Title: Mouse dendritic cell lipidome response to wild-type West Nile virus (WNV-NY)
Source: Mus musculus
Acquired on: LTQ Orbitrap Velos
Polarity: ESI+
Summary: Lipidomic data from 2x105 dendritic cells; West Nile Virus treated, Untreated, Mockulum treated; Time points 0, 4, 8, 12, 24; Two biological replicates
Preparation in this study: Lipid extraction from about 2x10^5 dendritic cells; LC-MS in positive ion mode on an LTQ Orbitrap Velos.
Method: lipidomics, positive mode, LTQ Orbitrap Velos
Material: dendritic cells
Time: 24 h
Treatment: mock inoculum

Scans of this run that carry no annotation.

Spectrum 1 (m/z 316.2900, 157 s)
134.0598 5
188.2132 10
189.1815 6
226.0205 8
253.1818 13
256.1389 12
281.2001 19
284.1823 21
285.7986 5
288.2560 10
293.6896 9
294.3040 8
298.3701 100
299.3426 16

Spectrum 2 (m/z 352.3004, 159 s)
165.0320 14
180.9501 13
194.0829 15
196.2054 15
235.1220 15
264.0002 19
279.1620 14
289.1092 34
294.1610 91
307.2509 32
308.2479 23
323.7095 26
334.3658 100
335.1643 73

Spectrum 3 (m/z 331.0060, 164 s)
96.9441 3
98.9852 100
108.0455 35
111.8777 3
174.9947 4
175.0168 10
176.9888 5
179.9397 3
238.0533 4

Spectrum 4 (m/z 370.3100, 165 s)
146.0887 18
197.1319 22
294.2763 17
311.1425 16
312.3305 64
325.2733 47
329.0535 64
332.7470 17
334.2241 17
352.2177 100
353.1940 65
354.2221 29
355.1406 45
361.8086 59

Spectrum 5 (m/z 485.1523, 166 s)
362.3618 14
378.1800 18
379.3904 12
397.3414 14
399.8687 19
424.1270 20
441.0971 15
455.1667 66
456.1786 39
463.7401 23
467.3147 67
468.3109 100
470.7947 22
476.8876 22

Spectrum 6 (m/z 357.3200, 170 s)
155.1682 4
172.1509 10
227.1778 4
245.0832 17
294.2343 8
311.3875 11
312.3101 100
313.2621 5
321.2613 4
325.3740 4
329.2402 6
339.1913 21
340.2124 18
341.3300 5

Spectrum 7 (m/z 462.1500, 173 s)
187.1945 3
243.0897 4
270.2535 4
272.1104 7
285.2025 4
322.1976 5
375.3867 5
397.8313 7
399.3928 4
407.1509 19
433.3771 19
444.3527 13
445.1792 100
453.8731 6

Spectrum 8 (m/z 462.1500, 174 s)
294.2512 5
296.7329 5
328.1505 6
380.4192 4
396.8661 11
399.0119 5
400.2474 8
407.1195 12
432.0110 10
433.2597 33
435.8344 5
444.3794 51
445.1593 100
453.6692 50

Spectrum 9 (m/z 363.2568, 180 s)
99.1291 17
149.0050 19
247.1275 100
250.2177 32
251.2682 7
265.2339 11
276.2547 7
278.8965 10
316.2885 14
318.1658 11
319.7908 8
322.1627 10
327.2322 10
345.2297 43

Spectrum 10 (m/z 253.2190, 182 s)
175.0370 9
177.0263 7
207.2282 16
217.1329 18
225.1151 3
235.2560 100

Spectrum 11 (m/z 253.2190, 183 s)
175.0565 14
177.0507 19
197.0992 8
207.2123 23
235.1705 100
236.1418 6

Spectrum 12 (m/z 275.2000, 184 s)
107.1302 7
132.9719 5
149.0579 14
170.0809 5
179.1495 16
191.0877 4
193.0952 7
229.2632 14
239.1659 7
244.9065 7
247.1760 85
257.0970 100
258.1719 16
259.1215 6

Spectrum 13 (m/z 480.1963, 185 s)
110.0760 6
182.0068 5
188.8819 6
331.1313 10
344.9398 6
377.0946 12
387.1966 25
395.1047 48
407.1004 7
433.1573 33
451.1685 100
480.1947 25

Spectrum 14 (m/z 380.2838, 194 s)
293.2351 21
299.0898 18
320.9866 22
322.2071 22
328.3665 19
333.2360 27
335.2561 80
344.2386 19
345.2097 22
352.1898 18
362.2834 100
363.2558 93
363.9953 27
371.1755 43

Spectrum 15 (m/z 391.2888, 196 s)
71.0985 20
113.1330 33
148.9593 91
167.0189 14
261.0328 23
279.1261 100
345.2871 5
346.1565 6
346.9291 5
373.1916 7
374.2335 5

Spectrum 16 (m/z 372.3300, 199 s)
146.1754 8
156.9328 9
260.1582 14
292.3320 10
295.0555 13
309.1654 21
312.2923 9
314.2372 8
327.0930 100
340.1529 8
345.3882 12
354.2204 12
355.1371 87
356.2007 99

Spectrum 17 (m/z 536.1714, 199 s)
149.0461 47
167.0569 20
221.0868 7
223.0652 8
239.0971 9
281.0535 40
299.0646 100
341.0191 8
344.9801 18
359.0314 17
415.0403 45

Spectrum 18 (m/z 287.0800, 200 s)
97.0060 4
98.9852 6
125.0009 5
160.9780 8
162.9748 3
177.0692 100
222.9702 4
224.9678 7
226.2185 4
287.0838 38

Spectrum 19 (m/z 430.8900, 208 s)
208.9030 20
210.9803 9
311.1411 11
318.8872 49
320.9293 100
341.0386 10
342.0587 14
343.0513 23
368.2771 11
386.3692 15
404.1386 8
412.1731 20
413.2083 75
414.1570 17

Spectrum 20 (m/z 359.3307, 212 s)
186.1262 13
225.1414 5
278.3333 7
279.1395 9
281.0891 4
296.2417 62
299.0131 4
314.1311 100
315.3717 5
324.2929 4
325.3789 7
327.1547 5
341.1463 42
342.2437 12

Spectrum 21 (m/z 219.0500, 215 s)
95.0959 4
123.0749 6
133.1640 4
140.9730 100
149.1348 6
163.1556 23
173.1226 6
183.1130 4
201.1224 60

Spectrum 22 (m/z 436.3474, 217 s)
197.1912 3
322.9630 7
323.8930 5
324.9698 9
327.1203 7
343.1015 3
351.2429 11
373.2006 5
377.3970 6
380.0082 4
391.2690 100
418.2410 8
419.3198 18
428.3194 4

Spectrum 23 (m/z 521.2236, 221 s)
433.2276 20
436.7856 18
437.9583 15
457.5004 28
477.0324 23
485.4825 32
489.4064 26
492.1801 17
498.8420 16
500.9620 17
503.3134 100
504.3414 95
505.1250 16
515.3418 29

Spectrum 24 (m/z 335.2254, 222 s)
149.0243 5
317.2619 100

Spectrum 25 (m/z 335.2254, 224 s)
149.0840 4
205.1118 10
223.0749 17
290.1710 4
317.2249 100
318.2238 27
326.3372 4

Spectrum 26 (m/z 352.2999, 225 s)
161.1127 15
181.1579 15
210.1941 20
236.1826 14
255.2622 15
282.2499 15
289.1400 31
294.2727 53
306.8498 21
310.7742 15
317.3175 38
334.1893 73
335.1664 100
343.3921 44

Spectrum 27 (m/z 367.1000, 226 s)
175.0648 7
203.1189 3
233.2248 3
308.9388 100
309.8820 4
322.1766 3
335.3837 5
340.0640 32
349.3175 19
350.2483 3

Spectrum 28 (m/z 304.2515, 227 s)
125.1564 5
139.9100 6
139.9297 6
215.1269 12
219.7777 5
220.0939 6
284.3100 6
304.2488 100

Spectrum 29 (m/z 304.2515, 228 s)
136.1730 23
155.8769 11
215.1824 24
219.0059 19
221.1763 11
231.2060 17
240.9788 15
247.1060 10
258.1996 10
259.1774 11
269.1770 15
275.7090 11
286.1792 100
287.1563 72

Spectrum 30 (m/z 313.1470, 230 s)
181.1100 16
183.1180 17
201.1435 8
202.1817 8
205.1526 29
210.2644 13
239.1091 27
241.2505 13
255.2680 12
256.9987 7
263.2154 7
281.6894 8
295.1030 100
295.9244 6

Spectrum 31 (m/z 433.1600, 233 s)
208.9445 6
211.1600 7
215.1752 9
245.0974 8
279.1802 23
318.9549 10
320.9203 100
321.9510 10
322.9865 55
377.1156 64
378.0447 7
388.3426 7
415.3875 15
416.4120 8

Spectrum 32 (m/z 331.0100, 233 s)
98.9852 100
108.0453 13
174.9937 11
176.9908 19

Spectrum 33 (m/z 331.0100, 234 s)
174.9765 5
176.9274 8
252.9729 100
254.9310 56
273.2620 3
295.2021 3
303.1099 5
313.1859 11
314.0171 5
321.7667 5

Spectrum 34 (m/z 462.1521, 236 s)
254.2303 4
314.2729 3
399.3596 9
400.7026 5
420.1078 6
426.5124 3
427.3125 3
433.2856 13
444.1775 19
445.2754 100
453.1854 13

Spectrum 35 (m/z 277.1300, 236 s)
135.1181 5
147.1191 3
161.1342 4
242.2004 8
245.1193 100
249.2232 11
259.2086 6
260.2121 17

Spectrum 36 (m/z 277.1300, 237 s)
149.1310 5
161.2049 4
183.0840 3
195.1602 6
203.1453 12
221.2403 9
231.2209 5
232.2307 4
241.2025 3
242.2448 28
245.0917 100
249.2269 5
259.2052 40
260.2052 89

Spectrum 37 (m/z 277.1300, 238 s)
119.1175 3
151.1310 4
162.8713 5
203.1544 12
221.1466 6
231.2297 10
235.1189 4
241.2090 9
242.1790 39
245.2017 100
246.1981 4
249.1562 4
259.2549 40
260.3075 49

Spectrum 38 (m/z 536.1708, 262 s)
149.0462 50
167.0568 20
221.0856 6
223.0645 8
239.0965 7
281.0533 51
299.0641 100
341.0230 5
344.9794 21
355.0768 4
359.0316 20
415.0403 42
531.9718 3

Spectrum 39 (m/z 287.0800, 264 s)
97.0058 3
98.9851 4
125.0008 9
160.9779 10
177.0691 100
222.9706 7
224.9678 12
287.0834 83

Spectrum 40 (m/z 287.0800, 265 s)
116.1256 4
177.0939 100
177.9952 10
187.1042 5
203.2006 6
222.9650 12
224.9432 20
226.2138 7
226.9923 8
245.2311 4
255.0932 6
269.1541 24
270.0092 4
278.7557 4

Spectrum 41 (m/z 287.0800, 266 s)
125.1367 16
177.1184 100
189.0487 8
213.2149 16
223.0095 7
224.9609 11
226.2442 8
241.2387 18
243.2964 8
245.0475 7
252.0834 8
258.9591 14
269.2332 42
278.7186 12

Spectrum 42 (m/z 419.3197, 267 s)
247.1484 15
275.2342 43
293.3087 23
299.0749 12
300.8175 13
314.1290 15
360.9834 29
374.4391 22
376.2755 12
383.2761 12
401.0783 100
402.1345 40
403.3945 18
410.4716 24

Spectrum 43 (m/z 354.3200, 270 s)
103.0762 100
132.0845 6
163.1350 8
208.1130 6
212.2210 4
265.8045 4
285.0122 56
304.2570 5
321.9272 9
330.9234 31
331.9205 11
339.9217 5

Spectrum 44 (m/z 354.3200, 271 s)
87.1006 7
103.0594 100
175.1255 46
228.1112 5
251.1851 5
266.8293 38
284.2039 10
285.1410 7
290.0373 6
309.2549 28
319.3411 5
336.1952 56
337.1808 53
339.1689 6

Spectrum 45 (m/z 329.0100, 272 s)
98.9851 100
116.0539 23
174.9937 27
176.9908 12
252.9990 5
329.0085 19

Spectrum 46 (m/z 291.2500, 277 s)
151.0954 23
175.0963 8
205.0606 6
213.1761 6
218.0533 7
228.0557 7
231.2120 9
245.2210 12
247.2619 6
256.2612 32
273.2102 100
274.2616 95
275.1708 17
282.9359 26

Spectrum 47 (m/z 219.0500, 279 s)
121.0658 4
140.9860 100
143.1178 3
147.1435 4
157.0777 4
176.0445 4
183.1845 3
201.1851 14

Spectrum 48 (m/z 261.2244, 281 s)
121.1343 6
135.0809 9
147.1152 4
149.1282 16
161.1458 5
163.1187 18
173.0257 11
175.1181 7
177.0722 9
187.1299 5
201.1302 6
215.1049 5
233.2401 7
243.1373 100

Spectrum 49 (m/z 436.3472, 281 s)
98.9853 100
112.1518 27
177.1021 26
247.0062 44
354.2846 28
356.4397 26
382.1696 28
407.1497 27

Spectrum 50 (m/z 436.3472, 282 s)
108.9454 4
148.9462 4
225.0117 5
321.0362 6
323.9424 7
324.9629 21
350.9696 9
356.8440 7
376.0894 8
379.1364 26
380.2101 28
391.2043 100
418.0914 28
418.9771 13

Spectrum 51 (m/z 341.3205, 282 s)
90.9972 54
107.9505 47
148.0083 48
149.1305 50
171.8141 40
175.1595 47
223.2056 62
231.2916 48
287.2255 78
324.9896 100

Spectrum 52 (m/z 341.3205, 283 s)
211.0016 9
229.1108 10
251.2254 12
253.1925 8
256.9974 8
267.0800 22
269.2198 100
283.1889 9
300.0914 16
309.2092 11
313.1834 11
323.2691 81
324.2582 53
325.3212 22

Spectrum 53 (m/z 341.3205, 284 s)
253.2565 5
269.1494 70
271.1852 5
278.3176 27
281.2094 6
285.1635 11
291.2283 5
295.2969 7
296.2443 17
309.1619 19
323.2014 100
324.3056 36
325.1783 15
332.1794 13

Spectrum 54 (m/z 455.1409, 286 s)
281.1476 9
337.1706 30
359.2733 10
375.1261 55
377.1741 41
385.0273 12
392.2188 16
395.1797 17
397.1949 13
398.9826 14
416.6928 11
437.1049 100
438.2634 32
446.2082 17

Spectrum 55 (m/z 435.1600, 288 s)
217.2491 8
223.0976 8
229.0854 9
244.9986 11
247.0581 8
279.1529 15
280.1881 16
281.2452 16
321.0941 15
322.1442 17
323.0688 45
378.1246 44
379.1282 100
417.2855 11

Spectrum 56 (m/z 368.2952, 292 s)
171.1494 9
238.1713 11
256.2296 16
287.1486 11
309.1909 34
310.1790 12
323.2129 73
327.1869 95
333.3098 50
336.2958 22
350.1423 79
351.2720 100
352.1204 10
368.2915 35

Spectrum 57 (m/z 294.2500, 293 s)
231.2128 3
249.2237 17
259.2080 11
277.2188 100

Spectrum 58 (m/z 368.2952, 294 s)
210.0419 32
280.1527 15
290.0695 18
291.0546 16
309.1024 33
310.1357 28
323.1854 19
325.0952 24
327.1223 100
337.1808 18
340.1335 15
349.1206 25
350.2458 15
351.2684 95

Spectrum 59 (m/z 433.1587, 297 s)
159.0366 3
215.1125 9
222.9954 12
244.9383 14
279.0591 35
320.9914 37
335.1641 6
377.0979 100

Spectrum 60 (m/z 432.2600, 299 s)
215.0808 12
222.9806 12
244.9536 17
279.0275 34
320.9752 40
377.0645 100
377.6732 5
387.2446 10
